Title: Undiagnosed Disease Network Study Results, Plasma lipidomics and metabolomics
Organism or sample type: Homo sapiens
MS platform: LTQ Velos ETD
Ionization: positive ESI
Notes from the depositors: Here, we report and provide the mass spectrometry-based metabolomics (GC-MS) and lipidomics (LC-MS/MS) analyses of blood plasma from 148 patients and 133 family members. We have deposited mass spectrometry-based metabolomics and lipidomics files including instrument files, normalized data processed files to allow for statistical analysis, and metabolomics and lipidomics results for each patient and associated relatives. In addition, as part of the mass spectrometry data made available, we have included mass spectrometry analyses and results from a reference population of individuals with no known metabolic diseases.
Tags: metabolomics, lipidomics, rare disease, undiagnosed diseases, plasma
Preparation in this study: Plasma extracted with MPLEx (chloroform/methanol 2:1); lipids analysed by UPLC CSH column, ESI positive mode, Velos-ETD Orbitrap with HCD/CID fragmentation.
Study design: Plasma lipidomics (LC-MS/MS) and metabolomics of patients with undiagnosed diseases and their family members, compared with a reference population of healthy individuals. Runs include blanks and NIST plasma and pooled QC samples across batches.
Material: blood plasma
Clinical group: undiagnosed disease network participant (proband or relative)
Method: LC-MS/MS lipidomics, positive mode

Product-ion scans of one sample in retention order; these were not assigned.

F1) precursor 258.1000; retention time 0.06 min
#m/z | Intensität
99.006 | 69.78
111.066 | 8.18
112.951 | 10.30
138.083 | 11.63
146.810 | 13.33
170.147 | 9.99
184.138 | 16.86
200.210 | 14.86
201.120 | 7.64
212.091 | 13.82
213.103 | 21.15
216.892 | 50.44
223.167 | 38.50
225.912 | 21.73
228.878 | 28.69
239.146 | 28.83
240.287 | 61.08
241.098 | 100.00

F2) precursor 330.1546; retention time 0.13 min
#m/z | Intensität
73.107 | 6.78
141.084 | 4.20
145.060 | 17.09
165.089 | 9.90
186.047 | 40.91
188.092 | 6.35
207.069 | 100.00
240.124 | 4.35
258.224 | 4.26
268.151 | 5.93
269.983 | 4.45
272.219 | 18.84
284.296 | 5.51
288.996 | 5.99
293.811 | 5.90
295.044 | 5.42
312.163 | 41.61
313.133 | 25.13

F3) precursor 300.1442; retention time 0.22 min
#m/z | Intensität
99.017 | 5.23
137.158 | 12.22
166.046 | 4.63
167.985 | 4.76
179.184 | 5.56
187.181 | 4.67
194.195 | 7.16
205.015 | 5.02
211.871 | 9.54
214.955 | 6.95
217.067 | 7.01
225.991 | 6.47
254.298 | 12.68
259.122 | 5.85
265.061 | 27.02
281.275 | 7.92
282.235 | 86.01
283.114 | 100.00

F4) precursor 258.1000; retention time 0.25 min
#m/z | Intensität
83.118 | 11.83
98.069 | 6.33
98.987 | 88.53
112.976 | 5.65
149.099 | 10.18
174.115 | 12.46
178.914 | 11.35
185.973 | 7.82
187.108 | 5.90
205.180 | 5.17
214.206 | 14.65
216.909 | 5.16
222.147 | 11.42
223.210 | 12.65
226.174 | 13.49
229.915 | 17.25
240.087 | 31.01
241.089 | 100.00

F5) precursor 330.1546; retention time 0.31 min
#m/z | Intensität
124.963 | 3.98
145.191 | 8.76
186.014 | 30.20
187.145 | 17.44
188.151 | 3.86
207.191 | 100.00
207.899 | 5.70
254.992 | 9.99
256.246 | 3.99
258.141 | 9.08
268.266 | 7.92
271.216 | 6.19
272.252 | 13.23
284.157 | 4.50
295.147 | 7.49
302.722 | 4.35
312.050 | 12.92
313.126 | 21.00

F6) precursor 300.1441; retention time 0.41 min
#m/z | Intensität
141.011 | 5.19
144.867 | 3.85
155.951 | 4.71
164.933 | 3.76
168.025 | 10.78
169.021 | 4.10
193.115 | 4.90
194.084 | 5.27
200.074 | 3.75
211.168 | 8.34
226.176 | 16.15
237.173 | 3.86
240.177 | 18.89
257.042 | 5.47
265.144 | 6.59
268.255 | 3.87
282.102 | 100.00
283.144 | 70.60

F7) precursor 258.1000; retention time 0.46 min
#m/z | Intensität
94.098 | 10.94
98.906 | 95.90
134.026 | 19.76
136.919 | 7.12
139.129 | 4.45
145.124 | 8.47
168.056 | 8.58
170.179 | 5.92
177.224 | 6.16
183.779 | 11.51
186.189 | 18.63
201.097 | 11.08
214.174 | 11.74
216.819 | 28.88
223.273 | 12.92
229.263 | 6.04
240.178 | 89.99
241.027 | 100.00

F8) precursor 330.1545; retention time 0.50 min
#m/z | Intensität
73.081 | 4.68
124.052 | 3.48
145.110 | 5.50
149.104 | 5.23
164.970 | 4.08
185.980 | 46.13
207.034 | 100.00
243.211 | 3.91
252.994 | 3.82
258.159 | 9.86
267.041 | 6.55
271.307 | 5.64
272.242 | 14.55
289.056 | 4.06
295.222 | 4.14
311.202 | 8.71
312.264 | 14.21
313.220 | 31.78

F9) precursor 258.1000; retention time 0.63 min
#m/z | Intensität
98.980 | 100.00
100.119 | 5.56
137.926 | 21.97
152.941 | 18.35
158.116 | 19.14
163.114 | 8.61
169.211 | 9.60
170.202 | 20.58
174.124 | 18.57
181.163 | 16.08
198.082 | 15.49
199.033 | 10.31
222.223 | 8.20
224.229 | 5.58
230.257 | 7.97
235.944 | 7.93
240.172 | 94.58
241.175 | 96.83

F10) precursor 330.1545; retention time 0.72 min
#m/z | Intensität
124.055 | 3.69
145.124 | 12.84
165.133 | 4.78
171.092 | 5.37
186.012 | 44.11
187.157 | 4.67
207.159 | 100.00
207.935 | 4.20
213.072 | 3.87
245.070 | 4.42
258.048 | 8.77
266.769 | 3.82
267.966 | 4.81
271.038 | 3.73
272.156 | 14.18
295.105 | 6.43
312.181 | 16.76
313.139 | 22.86

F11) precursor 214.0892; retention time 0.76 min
#m/z | Intensität
60.082 | 3.97
88.123 | 8.52
98.082 | 4.15
99.007 | 17.94
113.110 | 11.33
114.004 | 7.44
116.088 | 4.39
138.013 | 14.37
142.067 | 8.59
155.157 | 9.83
157.189 | 12.04
158.082 | 28.76
168.080 | 8.07
169.091 | 2.11
178.115 | 8.04
186.152 | 14.09
196.020 | 76.66
197.155 | 100.00

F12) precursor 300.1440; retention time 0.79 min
#m/z | Intensität
111.030 | 7.74
114.122 | 11.08
123.063 | 2.16
139.067 | 5.14
166.962 | 2.20
168.083 | 17.47
199.984 | 12.90
205.098 | 7.38
212.130 | 9.01
223.260 | 2.71
225.114 | 4.53
229.232 | 2.68
234.938 | 2.38
253.201 | 13.74
269.197 | 12.72
269.945 | 3.08
282.126 | 84.22
283.165 | 100.00

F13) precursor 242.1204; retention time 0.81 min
#m/z | Intensität
90.090 | 12.06
99.002 | 9.92
126.170 | 7.37
154.113 | 41.77
166.089 | 8.22
169.094 | 56.10
170.000 | 13.34
177.973 | 11.66
182.025 | 62.16
184.090 | 9.60
196.129 | 22.41
198.241 | 10.41
200.067 | 12.73
201.076 | 56.54
206.197 | 49.39
214.156 | 10.97
224.083 | 100.00
225.010 | 49.27

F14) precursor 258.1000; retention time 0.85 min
#m/z | Intensität
84.027 | 3.83
89.127 | 5.54
94.069 | 3.12
98.932 | 77.34
128.139 | 4.41
166.086 | 10.91
167.053 | 6.87
186.114 | 6.76
198.167 | 8.90
198.876 | 6.99
201.249 | 4.21
215.240 | 3.48
217.035 | 13.40
223.127 | 9.53
234.924 | 6.11
239.016 | 3.22
240.215 | 34.28
241.084 | 100.00

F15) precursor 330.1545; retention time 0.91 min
#m/z | Intensität
145.020 | 5.79
186.089 | 33.18
207.077 | 100.00
237.099 | 3.00
254.072 | 5.32
256.248 | 4.17
258.098 | 7.40
268.266 | 5.75
269.233 | 4.28
270.194 | 6.44
271.289 | 7.43
272.255 | 11.98
285.326 | 3.85
288.032 | 8.39
295.194 | 6.66
311.317 | 7.54
312.200 | 20.89
313.119 | 15.44

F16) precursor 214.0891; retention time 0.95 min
#m/z | Intensität
88.016 | 62.40
89.037 | 2.32
101.122 | 13.12
110.043 | 4.39
113.932 | 10.18
137.932 | 10.33
139.180 | 7.42
142.046 | 8.92
153.890 | 5.31
157.970 | 88.23
168.094 | 19.26
169.105 | 5.16
179.027 | 14.60
196.096 | 100.00
197.136 | 78.76

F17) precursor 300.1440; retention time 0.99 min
#m/z | Intensität
106.094 | 18.98
110.977 | 18.93
123.128 | 8.12
137.067 | 15.09
168.015 | 49.30
172.038 | 8.54
212.225 | 26.84
225.151 | 20.79
226.067 | 13.99
239.998 | 20.07
241.044 | 17.68
242.157 | 16.87
246.100 | 22.28
254.175 | 23.28
257.969 | 12.82
264.190 | 9.86
282.291 | 84.35
283.151 | 100.00

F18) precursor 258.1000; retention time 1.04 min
#m/z | Intensität
98.941 | 73.58
108.037 | 13.35
128.098 | 9.73
137.074 | 2.53
138.985 | 9.39
160.080 | 4.68
184.195 | 3.12
195.206 | 9.36
197.103 | 4.78
198.208 | 15.26
201.184 | 5.79
202.257 | 6.76
205.199 | 10.99
216.009 | 2.79
221.083 | 6.52
224.073 | 7.17
241.202 | 100.00
248.130 | 3.74

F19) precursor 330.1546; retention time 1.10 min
#m/z | Intensität
148.006 | 2.46
186.106 | 33.91
187.030 | 4.76
191.018 | 2.46
207.157 | 100.00
250.969 | 2.26
253.002 | 4.18
253.992 | 3.70
256.226 | 4.40
258.220 | 7.30
267.108 | 2.58
269.772 | 4.05
271.102 | 6.59
272.197 | 14.18
289.116 | 2.49
312.247 | 11.61
313.236 | 15.72

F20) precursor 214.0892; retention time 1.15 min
#m/z | Intensität
58.074 | 12.50
112.019 | 6.54
112.994 | 10.57
138.998 | 9.75
139.845 | 10.10
142.180 | 12.30
152.055 | 5.01
154.172 | 28.52
157.080 | 23.56
158.139 | 15.87
164.018 | 14.95
168.169 | 8.64
170.171 | 16.81
172.044 | 39.01
179.071 | 21.48
181.934 | 23.13
196.062 | 38.09
197.091 | 100.00

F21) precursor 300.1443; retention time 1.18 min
#m/z | Intensität
102.081 | 4.73
113.134 | 7.99
114.074 | 12.19
164.958 | 12.56
199.196 | 7.97
200.128 | 4.83
220.927 | 15.95
226.184 | 14.95
229.250 | 11.70
230.249 | 8.70
241.117 | 6.59
254.279 | 13.67
258.167 | 21.37
264.121 | 14.23
265.277 | 5.09
282.093 | 71.88
283.203 | 100.00
285.196 | 8.93

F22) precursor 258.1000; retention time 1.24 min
#m/z | Intensität
68.954 | 5.83
98.984 | 33.11
132.015 | 6.07
136.116 | 7.66
141.899 | 7.72
156.116 | 14.78
159.150 | 5.84
185.058 | 12.90
188.084 | 6.30
198.001 | 15.71
198.970 | 11.65
212.130 | 11.10
217.002 | 21.50
222.837 | 8.69
229.203 | 5.30
229.833 | 6.24
240.275 | 31.84
241.255 | 100.00

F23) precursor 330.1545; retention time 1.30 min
#m/z | Intensität
122.962 | 6.80
144.956 | 5.94
164.988 | 4.55
167.099 | 6.88
185.983 | 31.62
187.077 | 6.81
207.021 | 100.00
237.253 | 8.40
244.936 | 4.37
253.012 | 6.06
256.014 | 8.39
258.091 | 12.92
266.949 | 9.34
270.081 | 4.83
272.300 | 12.96
295.055 | 4.26
312.184 | 12.12
313.131 | 27.47

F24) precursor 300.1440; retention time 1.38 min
#m/z | Intensität
106.030 | 15.37
153.071 | 8.13
168.036 | 24.13
169.053 | 20.21
186.066 | 13.72
205.127 | 5.94
209.163 | 5.71
214.934 | 5.41
237.030 | 17.76
238.089 | 6.32
254.172 | 18.94
256.073 | 7.28
258.071 | 5.80
265.130 | 7.67
266.147 | 5.42
282.101 | 63.24
283.060 | 100.00
283.749 | 6.91

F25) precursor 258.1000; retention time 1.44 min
#m/z | Intensität
98.963 | 35.06
110.039 | 3.71
110.993 | 3.26
114.085 | 8.15
142.011 | 13.00
166.092 | 5.88
173.130 | 2.67
175.158 | 4.08
185.082 | 4.96
198.182 | 3.24
213.023 | 8.27
216.113 | 8.39
216.871 | 19.40
223.025 | 8.34
230.043 | 8.67
239.156 | 3.87
240.133 | 28.37
241.053 | 100.00

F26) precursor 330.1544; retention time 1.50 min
#m/z | Intensität
137.998 | 3.34
145.034 | 11.25
185.986 | 41.33
187.118 | 5.55
207.033 | 100.00
213.170 | 4.83
252.116 | 3.42
255.068 | 3.52
256.281 | 3.34
258.087 | 10.06
267.107 | 4.22
268.112 | 3.20
270.122 | 5.40
272.178 | 9.41
289.112 | 4.25
295.073 | 8.91
312.369 | 17.94
313.300 | 20.06

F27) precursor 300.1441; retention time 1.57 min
#m/z | Intensität
98.047 | 32.28
123.039 | 11.03
154.136 | 10.23
179.080 | 9.66
181.052 | 7.93
192.872 | 8.27
223.249 | 8.63
228.096 | 10.22
238.023 | 8.55
241.979 | 42.45
244.206 | 9.36
252.182 | 9.96
254.194 | 10.57
255.160 | 14.84
264.313 | 10.05
265.182 | 19.71
282.165 | 100.00
283.093 | 71.31

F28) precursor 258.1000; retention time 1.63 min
#m/z | Intensität
59.066 | 4.12
98.917 | 98.73
104.131 | 5.65
106.054 | 5.45
109.098 | 7.24
127.103 | 4.66
139.064 | 10.32
169.191 | 3.54
200.167 | 11.05
212.103 | 3.31
213.926 | 11.16
217.091 | 6.67
223.122 | 15.77
228.078 | 3.94
230.284 | 4.78
231.089 | 5.41
240.061 | 42.16
241.226 | 100.00

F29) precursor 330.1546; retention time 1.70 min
#m/z | Intensität
124.010 | 5.70
144.994 | 5.18
185.989 | 34.11
187.176 | 6.79
195.770 | 4.07
198.089 | 3.18
207.100 | 100.00
245.039 | 6.93
251.976 | 3.67
253.121 | 3.68
258.240 | 3.03
267.010 | 5.71
271.331 | 4.59
272.171 | 12.26
302.189 | 4.07
312.238 | 20.40
313.175 | 17.44
330.155 | 71.68

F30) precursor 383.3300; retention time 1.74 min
#m/z | Intensität
121.068 | 3.49
122.996 | 3.06
137.162 | 3.87
157.170 | 4.21
163.119 | 4.30
175.124 | 4.11
247.281 | 6.10
253.132 | 3.80
262.909 | 5.24
269.298 | 3.16
278.787 | 2.76
284.868 | 41.14
285.835 | 3.56
323.012 | 4.66
337.262 | 3.65
347.160 | 4.01
365.000 | 100.00
366.105 | 9.38

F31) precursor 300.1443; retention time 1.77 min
#m/z | Intensität
84.040 | 5.93
106.032 | 7.93
127.100 | 8.08
154.994 | 6.29
166.817 | 6.12
196.104 | 5.02
217.801 | 4.12
219.086 | 6.63
226.197 | 20.03
237.028 | 4.97
241.180 | 10.04
254.138 | 10.24
255.037 | 15.11
265.255 | 9.48
273.171 | 5.68
282.164 | 78.73
283.077 | 100.00
283.714 | 7.13

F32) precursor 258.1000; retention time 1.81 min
#m/z | Intensität
98.989 | 54.25
127.915 | 7.73
129.049 | 11.60
155.162 | 15.49
178.976 | 10.33
181.192 | 8.75
185.101 | 12.10
186.171 | 8.96
187.035 | 7.53
188.174 | 9.46
190.884 | 21.39
195.041 | 20.81
201.089 | 14.55
216.987 | 15.70
229.999 | 22.96
234.980 | 4.43
240.192 | 84.67
241.202 | 100.00

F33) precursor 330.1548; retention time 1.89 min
#m/z | Intensität
186.127 | 30.32
187.024 | 3.77
197.091 | 4.53
207.041 | 100.00
220.100 | 4.46
245.238 | 4.14
252.949 | 3.40
258.076 | 6.05
258.717 | 3.57
271.174 | 8.80
272.141 | 20.84
284.287 | 6.85
285.287 | 3.60
285.975 | 2.85
288.962 | 5.85
295.150 | 5.18
312.154 | 22.74
313.184 | 25.32

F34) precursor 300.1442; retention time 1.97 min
#m/z | Intensität
72.100 | 8.48
139.144 | 6.65
146.036 | 6.45
156.042 | 5.23
165.197 | 6.00
167.109 | 7.95
167.948 | 7.99
176.105 | 5.79
218.151 | 7.84
240.223 | 7.22
242.102 | 7.54
254.249 | 12.22
258.122 | 6.86
259.020 | 11.10
265.213 | 11.00
272.128 | 8.50
282.341 | 52.50
283.118 | 100.00

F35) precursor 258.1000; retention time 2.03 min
#m/z | Intensität
98.999 | 45.83
130.964 | 9.06
135.959 | 11.71
159.167 | 7.49
160.923 | 8.37
167.162 | 9.42
169.087 | 6.65
185.181 | 8.00
186.096 | 6.55
198.148 | 11.99
199.109 | 5.77
202.141 | 5.18
213.102 | 4.39
216.756 | 6.85
223.226 | 8.58
238.257 | 5.91
240.048 | 91.46
241.102 | 100.00

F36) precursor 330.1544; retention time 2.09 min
#m/z | Intensität
123.023 | 4.28
145.061 | 10.39
168.969 | 4.08
186.049 | 30.54
187.034 | 7.21
189.102 | 5.83
207.097 | 100.00
256.186 | 8.35
267.022 | 8.44
268.185 | 4.16
270.118 | 5.07
271.188 | 7.50
272.214 | 10.43
284.311 | 6.16
287.036 | 20.70
289.089 | 4.41
312.270 | 10.68
313.175 | 32.30

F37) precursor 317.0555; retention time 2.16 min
#m/z | Intensität
202.103 | 2.17
203.206 | 2.11
218.226 | 2.56
221.128 | 3.29
256.206 | 30.32
257.115 | 5.49
259.247 | 5.16
261.182 | 2.14
271.065 | 89.84
272.087 | 4.57
273.094 | 2.66
275.059 | 3.48
289.100 | 54.83
289.926 | 10.47
299.041 | 100.00
300.268 | 6.62

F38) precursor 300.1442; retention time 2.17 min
#m/z | Intensität
121.097 | 3.35
131.053 | 1.76
154.029 | 3.82
168.047 | 3.94
191.189 | 2.23
223.151 | 3.94
224.175 | 2.47
226.083 | 4.53
228.081 | 2.60
240.214 | 2.75
241.194 | 2.64
254.176 | 2.20
256.120 | 26.54
274.045 | 1.71
281.008 | 2.15
282.146 | 17.94
283.132 | 38.26
300.144 | 100.00

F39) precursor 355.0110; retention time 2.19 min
#m/z | Intensität
123.147 | 9.49
136.837 | 7.44
153.118 | 6.67
209.100 | 10.39
247.190 | 7.40
257.095 | 15.19
281.265 | 20.43
293.085 | 33.45
293.937 | 7.46
295.011 | 30.66
296.229 | 9.16
297.226 | 8.51
309.126 | 75.98
311.107 | 12.59
313.117 | 7.81
319.120 | 20.03
336.279 | 16.49
337.145 | 100.00

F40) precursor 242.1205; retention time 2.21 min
#m/z | Intensität
95.925 | 4.83
99.050 | 16.93
100.136 | 7.08
106.068 | 4.95
108.986 | 5.87
128.172 | 4.43
154.193 | 7.60
164.172 | 4.14
169.001 | 4.02
182.067 | 35.45
196.233 | 4.55
196.977 | 4.82
200.078 | 16.94
200.876 | 4.97
205.176 | 15.37
207.033 | 6.40
224.054 | 100.00
225.088 | 50.78

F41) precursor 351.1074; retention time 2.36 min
#m/z | Intensität
109.033 | 13.12
133.057 | 16.59
171.055 | 77.64
172.053 | 27.59
193.164 | 15.37
210.131 | 61.96
211.142 | 99.56
218.084 | 31.35
219.043 | 28.71
291.113 | 19.98
293.136 | 18.87
303.285 | 12.41
304.288 | 15.53
305.309 | 37.50
331.294 | 22.77
332.258 | 83.98
333.176 | 100.00
334.305 | 20.56

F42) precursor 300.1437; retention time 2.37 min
#m/z | Intensität
88.041 | 2.89
106.080 | 4.43
118.062 | 5.94
120.076 | 3.10
142.016 | 3.94
167.985 | 6.70
173.189 | 3.58
200.151 | 4.62
212.168 | 4.14
237.220 | 4.93
254.240 | 3.16
258.321 | 8.01
268.125 | 13.57
271.207 | 4.23
272.215 | 8.94
281.289 | 13.11
282.201 | 27.26
283.239 | 100.00

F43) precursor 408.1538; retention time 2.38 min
#m/z | Intensität
88.093 | 100.00
116.086 | 2.35
291.173 | 4.18
293.090 | 80.32
293.828 | 2.65
321.078 | 16.13
389.267 | 4.53
390.227 | 9.03
391.228 | 2.26

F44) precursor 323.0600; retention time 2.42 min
#m/z | Intensität
97.005 | 21.18
101.060 | 3.76
117.010 | 3.04
127.015 | 100.00
147.021 | 2.25
149.036 | 7.76
165.031 | 4.39
166.035 | 2.10
167.047 | 7.66
179.047 | 8.18
195.042 | 12.79
196.045 | 18.98
197.057 | 40.45
227.068 | 32.91
245.078 | 22.12
273.029 | 8.56

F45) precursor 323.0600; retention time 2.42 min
#m/z | Intensität
195.067 | 2.30
196.225 | 4.01
197.066 | 27.59
227.079 | 29.17
245.092 | 100.00
273.059 | 16.92
291.054 | 67.97
291.795 | 2.16
305.088 | 37.67

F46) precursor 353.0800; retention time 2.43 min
#m/z | Intensität
101.059 | 3.68
127.015 | 100.00
179.047 | 16.49
197.057 | 18.37
227.068 | 84.72

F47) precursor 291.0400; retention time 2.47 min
#m/z | Intensität
126.913 | 6.08
164.957 | 12.37
213.007 | 71.19
258.958 | 100.00
272.999 | 10.79

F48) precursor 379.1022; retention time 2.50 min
#m/z | Intensität
138.924 | 34.69
306.200 | 28.95
321.048 | 100.00
345.043 | 40.24

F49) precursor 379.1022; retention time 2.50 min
#m/z | Intensität
88.053 | 9.00
166.903 | 4.73
245.195 | 2.58
265.029 | 2.47
267.279 | 2.66
272.146 | 5.56
287.296 | 2.52
291.020 | 6.12
319.030 | 2.29
320.953 | 100.00
335.220 | 3.19
346.368 | 2.04
360.291 | 2.23
361.210 | 12.43
362.187 | 2.47
370.849 | 13.67

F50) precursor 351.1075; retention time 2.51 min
#m/z | Intensität
122.973 | 23.84
163.056 | 47.00
171.117 | 44.14
172.004 | 50.34
211.111 | 64.11
218.183 | 56.15
219.247 | 28.05
277.126 | 27.08
290.971 | 34.23
293.037 | 97.22
304.675 | 39.62
305.333 | 26.27
307.194 | 25.17
309.087 | 53.56
315.201 | 28.30
331.314 | 26.17
332.372 | 42.90
333.294 | 100.00

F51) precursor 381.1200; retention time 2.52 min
#m/z | Intensität
123.068 | 2.35
151.007 | 3.52
245.178 | 3.28
309.263 | 2.49
321.162 | 3.46
323.034 | 100.00
335.279 | 6.36
337.077 | 28.52
338.145 | 8.30
345.364 | 2.43
349.107 | 5.29
363.133 | 42.16

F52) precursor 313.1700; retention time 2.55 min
#m/z | Intensität
82.985 | 8.86
111.063 | 22.77
129.165 | 10.03
132.961 | 12.63
144.908 | 17.86
181.224 | 19.27
205.123 | 12.49
207.138 | 15.98
225.096 | 22.81
231.102 | 9.78
249.249 | 9.99
251.299 | 17.79
253.265 | 25.54
255.154 | 36.40
267.275 | 12.54
271.156 | 33.37
272.305 | 26.05
295.104 | 100.00

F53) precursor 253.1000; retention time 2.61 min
#m/z | Intensität
180.081 | 8.63
208.076 | 16.25
210.091 | 20.30
236.070 | 100.00
253.097 | 48.34

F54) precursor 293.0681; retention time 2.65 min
#m/z | Intensität
128.867 | 100.00
148.992 | 2.28
173.209 | 2.55
179.089 | 2.37
181.063 | 4.24
191.129 | 2.57
196.955 | 30.25
205.156 | 2.95
211.115 | 22.18
213.233 | 2.72
215.043 | 66.80
228.931 | 2.42
232.973 | 2.11
243.037 | 12.10
260.316 | 4.83
261.062 | 65.53
275.041 | 43.68

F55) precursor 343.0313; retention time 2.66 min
#m/z | Intensität
147.069 | 61.91
197.109 | 22.39
211.196 | 31.57
213.222 | 30.32
223.167 | 27.03
255.096 | 57.12
261.116 | 70.74
263.110 | 33.00
265.117 | 43.89
279.206 | 17.34
282.301 | 32.93
289.263 | 34.90
301.079 | 78.53
307.208 | 100.00
311.159 | 27.22
313.079 | 20.19
325.169 | 81.70
326.295 | 20.47

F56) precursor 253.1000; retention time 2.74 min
#m/z | Intensität
180.081 | 7.08
208.076 | 16.56
210.091 | 14.90
236.071 | 100.00
253.097 | 49.41

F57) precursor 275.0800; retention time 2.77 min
#m/z | Intensität
124.988 | 100.00
143.061 | 10.34
173.100 | 11.24
215.168 | 3.70
218.869 | 2.12
229.112 | 2.32
257.158 | 2.94

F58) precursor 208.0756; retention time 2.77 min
#m/z | Intensität
180.081 | 18.01
208.076 | 100.00

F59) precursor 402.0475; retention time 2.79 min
#m/z | Intensität
161.097 | 11.97
195.136 | 11.56
211.072 | 15.98
271.221 | 18.07
296.360 | 14.02
313.286 | 29.70
319.008 | 23.75
321.341 | 59.60
327.143 | 15.27
329.879 | 12.54
339.363 | 11.84
340.954 | 16.60
365.376 | 19.23
367.280 | 11.67
378.913 | 11.81
383.309 | 47.29
384.227 | 67.93
385.296 | 100.00

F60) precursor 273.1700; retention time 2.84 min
#m/z | Intensität
122.921 | 7.47
132.963 | 33.98
139.059 | 8.64
146.953 | 6.10
155.114 | 9.38
171.040 | 11.92
181.125 | 11.14
187.186 | 11.42
189.141 | 19.20
193.160 | 12.11
198.018 | 45.18
205.096 | 8.06
207.039 | 10.70
215.142 | 8.79
227.240 | 23.80
241.064 | 10.74
255.215 | 100.00
256.095 | 6.40

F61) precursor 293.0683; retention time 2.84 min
#m/z | Intensität
95.009 | 4.12
101.931 | 3.86
123.041 | 3.98
128.953 | 100.00
186.912 | 11.03
217.157 | 3.24
226.907 | 4.37
234.916 | 3.79
235.092 | 3.63

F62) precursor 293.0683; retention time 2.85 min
#m/z | Intensität
101.037 | 21.30
128.960 | 13.81
175.067 | 10.22
179.105 | 13.61
197.148 | 13.76
205.117 | 14.61
210.981 | 16.58
215.137 | 24.76
221.197 | 9.75
233.138 | 17.59
235.204 | 15.32
247.228 | 12.81
251.241 | 19.56
257.204 | 12.96
261.107 | 28.30
274.285 | 14.53
275.219 | 100.00
276.175 | 19.13

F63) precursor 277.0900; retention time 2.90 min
#m/z | Intensität
83.082 | 13.84
107.065 | 20.11
124.978 | 38.26
148.976 | 18.13
173.045 | 16.92
175.002 | 7.74
178.976 | 13.59
198.777 | 26.37
203.008 | 100.00
207.119 | 45.45
217.117 | 22.17
219.056 | 75.88
233.225 | 16.12
235.063 | 62.15
241.204 | 44.03
244.254 | 7.07
244.981 | 35.94
259.106 | 86.78

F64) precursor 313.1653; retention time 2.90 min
#m/z | Intensität
84.944 | 22.66
101.047 | 14.43
137.038 | 19.12
138.095 | 17.79
169.113 | 15.23
183.112 | 41.75
199.192 | 18.41
203.138 | 20.91
225.260 | 14.79
239.216 | 18.01
254.132 | 25.20
255.198 | 100.00
267.104 | 26.83
271.125 | 37.04
272.327 | 14.73
281.103 | 27.00
295.101 | 56.10
295.702 | 18.53

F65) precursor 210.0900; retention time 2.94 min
#m/z | Intensität
134.022 | 12.59
149.982 | 6.37
151.195 | 3.30
151.947 | 4.73
164.171 | 2.04
167.956 | 3.35
182.107 | 5.75
191.084 | 23.96
192.102 | 100.00
193.073 | 47.22

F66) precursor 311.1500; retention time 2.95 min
#m/z | Intensität
117.071 | 13.44
118.135 | 22.55
119.037 | 20.37
123.038 | 16.74
175.061 | 23.73
176.027 | 11.74
177.063 | 32.42
181.045 | 13.72
195.095 | 11.80
209.011 | 9.39
229.826 | 11.20
235.110 | 13.51
237.004 | 16.66
251.174 | 29.52
252.912 | 98.00
275.204 | 28.93
279.127 | 22.02
293.120 | 100.00

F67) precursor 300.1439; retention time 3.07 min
#m/z | Intensität
84.109 | 6.25
168.202 | 13.97
199.157 | 5.51
206.012 | 6.55
215.213 | 2.83
221.185 | 5.53
237.201 | 5.28
239.245 | 3.03
240.196 | 13.00
254.309 | 9.36
255.267 | 8.33
257.179 | 5.11
259.186 | 4.03
265.133 | 5.61
268.085 | 7.00
272.278 | 3.01
282.198 | 45.69
283.143 | 100.00

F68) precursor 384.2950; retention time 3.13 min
#m/z | Intensität
192.015 | 2.18
296.181 | 2.79
348.312 | 2.60
366.277 | 32.37
367.233 | 100.00

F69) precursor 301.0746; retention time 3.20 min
#m/z | Intensität
240.232 | 4.42
301.075 | 100.00

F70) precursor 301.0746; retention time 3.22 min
#m/z | Intensität
99.042 | 3.62
109.141 | 2.10
146.982 | 2.61
187.160 | 3.13
191.110 | 2.49
201.079 | 2.57
240.302 | 100.00
241.303 | 5.67
245.278 | 4.80
253.247 | 2.57
255.257 | 6.24
269.069 | 2.03
283.211 | 15.76

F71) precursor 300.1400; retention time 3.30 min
#m/z | Intensität
121.023 | 8.65
136.911 | 7.78
154.999 | 6.78
165.003 | 21.31
176.105 | 5.91
184.983 | 5.90
186.079 | 17.64
219.845 | 8.23
227.158 | 6.65
240.145 | 13.64
240.855 | 6.70
252.961 | 18.45
257.247 | 14.53
268.236 | 13.85
271.254 | 8.25
280.196 | 8.21
282.331 | 77.85
283.131 | 100.00

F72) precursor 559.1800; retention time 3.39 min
#m/z | Intensität
279.093 | 51.81
280.096 | 100.00
281.100 | 49.44

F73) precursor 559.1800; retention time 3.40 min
#m/z | Intensität
279.062 | 58.84
280.014 | 100.00
280.980 | 48.05
541.258 | 3.76

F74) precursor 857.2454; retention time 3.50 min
#m/z | Intensität
390.946 | 24.11
479.110 | 16.20
494.670 | 18.12
529.279 | 22.49
544.911 | 100.00
579.137 | 53.17
757.471 | 23.13
759.238 | 45.17
759.910 | 25.61
762.193 | 23.84
772.551 | 16.33
789.410 | 57.76
794.214 | 36.40
798.877 | 28.64
807.942 | 20.37
813.141 | 21.00
839.126 | 32.15
839.820 | 33.89
